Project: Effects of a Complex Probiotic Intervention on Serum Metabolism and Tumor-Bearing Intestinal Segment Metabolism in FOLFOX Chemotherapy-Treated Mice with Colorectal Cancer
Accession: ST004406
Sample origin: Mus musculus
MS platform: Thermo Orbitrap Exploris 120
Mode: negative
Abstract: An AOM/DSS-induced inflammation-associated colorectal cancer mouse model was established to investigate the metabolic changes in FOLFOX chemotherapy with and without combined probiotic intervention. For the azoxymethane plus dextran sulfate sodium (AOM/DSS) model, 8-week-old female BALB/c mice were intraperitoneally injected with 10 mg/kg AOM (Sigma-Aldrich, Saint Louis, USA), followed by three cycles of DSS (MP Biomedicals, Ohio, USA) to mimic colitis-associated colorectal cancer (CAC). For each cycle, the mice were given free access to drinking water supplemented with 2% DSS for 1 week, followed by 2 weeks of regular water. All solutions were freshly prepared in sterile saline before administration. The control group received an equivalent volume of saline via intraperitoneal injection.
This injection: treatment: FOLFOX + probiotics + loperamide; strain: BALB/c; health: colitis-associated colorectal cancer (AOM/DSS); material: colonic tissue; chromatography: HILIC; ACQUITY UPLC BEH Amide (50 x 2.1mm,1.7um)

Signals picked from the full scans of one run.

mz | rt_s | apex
952.713 | 182 | 2.6e5
1022.665 | 182 | 2.4e5
454.897 | 182 | 2.3e5
318.129 | 182 | 2.3e5
510.883 | 182 | 2.3e5
630.899 | 182 | 2.3e5
172.985 | 182 | 2.2e5
840.754 | 182 | 2.2e5
1084.671 | 182 | 2.2e5
353.208 | 182 | 2.1e5
836.262 | 182 | 2.1e5
391.151 | 182 | 2.0e5
191.066 | 182 | 2.0e5
906.211 | 182 | 1.9e5
1102.656 | 182 | 1.9e5
804.752 | 182 | 1.9e5
856.229 | 182 | 1.9e5
436.944 | 182 | 1.9e5
954.206 | 182 | 1.9e5
1073.638 | 182 | 1.8e5
592.831 | 182 | 1.8e5
228.063 | 182 | 1.8e5
97.978 | 182 | 1.8e5
974.664 | 182 | 1.7e5
1004.187 | 182 | 1.7e5
652.851 | 182 | 1.6e5
249.025 | 182 | 1.6e5
401.208 | 182 | 1.5e5
808.232 | 182 | 1.5e5
665.804 | 182 | 1.5e5
666.802 | 182 | 1.5e5
640.801 | 182 | 1.5e5
1105.632 | 182 | 1.5e5
1023.656 | 182 | 1.5e5
1141.608 | 182 | 1.5e5
496.952 | 182 | 1.4e5
76.313 | 182 | 1.4e5
214.011 | 182 | 1.3e5
690.289 | 182 | 1.3e5
858.214 | 182 | 1.2e5
608.799 | 182 | 1.2e5
648.851 | 183 | 1.3e6
550.875 | 183 | 1.0e6
119.016 | 183 | 7.7e5
179.038 | 183 | 7.4e5
757.753 | 183 | 4.2e5
955.689 | 183 | 4.2e5
253.092 | 183 | 3.9e5
658.782 | 183 | 3.6e5
233.077 | 183 | 3.3e5
807.735 | 183 | 3.3e5
173.008 | 183 | 3.1e5
758.745 | 183 | 3.1e5
857.713 | 183 | 3.1e5
689.298 | 183 | 2.8e5
706.775 | 183 | 2.4e5
688.303 | 183 | 2.3e5
639.807 | 183 | 2.3e5
379.224 | 183 | 2.2e5
177.040 | 183 | 2.1e5
173.056 | 183 | 2.1e5
824.720 | 183 | 2.1e5
1055.653 | 183 | 2.0e5
1024.648 | 183 | 1.9e5
1054.657 | 183 | 1.9e5
412.906 | 183 | 1.9e5
924.684 | 183 | 1.8e5
887.727 | 183 | 1.8e5
807.244 | 183 | 1.7e5
740.270 | 183 | 1.6e5
922.697 | 183 | 1.6e5
345.213 | 183 | 1.6e5
842.750 | 183 | 1.5e5
377.208 | 183 | 1.5e5
758.251 | 183 | 1.4e5
1006.167 | 183 | 1.4e5
788.266 | 183 | 1.3e5
1056.643 | 183 | 1.3e5
1074.625 | 183 | 1.2e5
1155.613 | 183 | 1.2e5
188.082 | 183 | 1.1e6
219.098 | 183 | 1.0e6
189.066 | 183 | 7.0e5
689.783 | 183 | 4.3e5
352.211 | 183 | 4.3e5
707.770 | 183 | 4.2e5
708.762 | 183 | 3.7e5
134.047 | 183 | 3.0e5
657.787 | 183 | 2.9e5
808.725 | 183 | 2.5e5
203.093 | 183 | 1.9e5
957.672 | 183 | 1.5e5
926.665 | 183 | 1.4e5
1007.658 | 183 | 1.3e5
494.853 | 183 | 1.3e5
137.996 | 184 | 3.0e5
726.744 | 184 | 2.4e5
709.755 | 184 | 2.2e5
202.938 | 184 | 2.0e5
646.797 | 184 | 1.9e5
